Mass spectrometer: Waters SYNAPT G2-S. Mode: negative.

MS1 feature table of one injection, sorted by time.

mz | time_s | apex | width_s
173.030 | 19 | 1.4e2 | 29
467.311 | 22 | 2.0e2 | 43
724.507 | 25 | 2.7e2 | 58
331.120 | 25 | 1.5e2 | 23
287.187 | 25 | 1.4e2 | 26
124.040 | 28 | 1.7e2 | 64
271.083 | 28 | 1.6e2 | 38
186.113 | 33 | 2.9e2 | 35
211.134 | 33 | 2.3e2 | 73
669.464 | 33 | 1.6e2 | 23
253.078 | 33 | 1.4e2 | 46
377.088 | 36 | 2.1e2 | 26
393.236 | 36 | 1.9e2 | 29
485.222 | 36 | 1.5e2 | 49
435.280 | 36 | 1.4e2 | 35
151.040 | 39 | 2.4e2 | 101
351.251 | 39 | 2.2e2 | 29
395.169 | 39 | 1.8e2 | 29
327.255 | 39 | 1.5e2 | 23
243.162 | 42 | 2.1e2 | 26
239.067 | 45 | 3.2e2 | 49
179.036 | 45 | 2.6e2 | 70
157.012 | 45 | 2.0e2 | 29
257.213 | 45 | 1.9e2 | 75
339.146 | 45 | 1.9e2 | 18
180.912 | 45 | 1.7e2 | 76
423.163 | 45 | 1.7e2 | 58
201.039 | 45 | 1.3e2 | 15
314.170 | 45 | 1.3e2 | 46
223.135 | 48 | 3.1e2 | 26
297.171 | 48 | 1.6e2 | 37
295.158 | 51 | 2.0e2 | 61
181.016 | 51 | 1.6e2 | 53
313.172 | 54 | 4.5e2 | 32
327.263 | 54 | 2.4e2 | 55
263.166 | 54 | 1.8e2 | 61
196.062 | 54 | 1.8e2 | 99
277.182 | 57 | 4.4e2 | 32
342.204 | 57 | 3.0e2 | 32
339.180 | 57 | 2.1e2 | 49
253.773 | 57 | 2.0e2 | 41
278.778 | 57 | 2.0e2 | 58
485.351 | 57 | 1.9e2 | 49
299.149 | 57 | 1.9e2 | 26
792.495 | 57 | 1.7e2 | 87
471.332 | 57 | 1.6e2 | 55
152.979 | 57 | 1.6e2 | 23
742.502 | 57 | 1.4e2 | 29
441.204 | 57 | 1.3e2 | 20
347.707 | 57 | 1.2e2 | 17
199.097 | 62 | 2.1e2 | 46
347.117 | 62 | 1.6e2 | 26
145.018 | 62 | 1.5e2 | 26
225.003 | 65 | 2.8e2 | 26
408.195 | 65 | 2.1e2 | 41
599.380 | 65 | 1.7e2 | 55
255.160 | 65 | 1.6e2 | 26
276.779 | 65 | 1.4e2 | 40
943.653 | 65 | 1.4e2 | 23
267.090 | 65 | 1.2e2 | 32
398.233 | 68 | 3.6e2 | 35
181.880 | 68 | 2.0e2 | 66
243.197 | 68 | 1.9e2 | 58
658.406 | 68 | 1.4e2 | 21
170.833 | 68 | 1.4e2 | 52
172.959 | 68 | 1.4e2 | 37
337.187 | 71 | 2.8e2 | 38
379.217 | 71 | 1.9e2 | 23
488.310 | 71 | 1.4e2 | 29
225.113 | 74 | 1.9e2 | 35
285.171 | 74 | 1.5e2 | 40
301.168 | 74 | 1.4e2 | 15
333.133 | 77 | 2.9e2 | 24
269.142 | 77 | 1.8e2 | 52
255.196 | 77 | 1.7e2 | 24
415.319 | 77 | 1.6e2 | 38
299.153 | 77 | 1.5e2 | 37
621.024 | 77 | 1.5e2 | 24
220.148 | 80 | 4.8e2 | 20
381.237 | 80 | 4.3e2 | 37
240.027 | 80 | 1.5e2 | 29
213.114 | 83 | 2.2e2 | 23
473.305 | 83 | 2.0e2 | 12
331.193 | 83 | 1.7e2 | 46
333.208 | 86 | 2.0e2 | 93
381.157 | 86 | 1.7e2 | 32
345.136 | 86 | 1.6e2 | 26
323.168 | 91 | 3.0e2 | 93
138.103 | 91 | 2.0e2 | 72
315.195 | 91 | 1.8e2 | 47
516.334 | 91 | 1.8e2 | 32
513.314 | 91 | 1.2e2 | 26
788.982 | 94 | 2.9e2 | 26
214.051 | 94 | 1.7e2 | 32
185.010 | 94 | 1.5e2 | 29
218.982 | 97 | 2.3e2 | 32
295.175 | 97 | 2.1e2 | 41
210.042 | 97 | 1.9e2 | 49
299.188 | 97 | 1.9e2 | 35
325.138 | 97 | 1.6e2 | 24
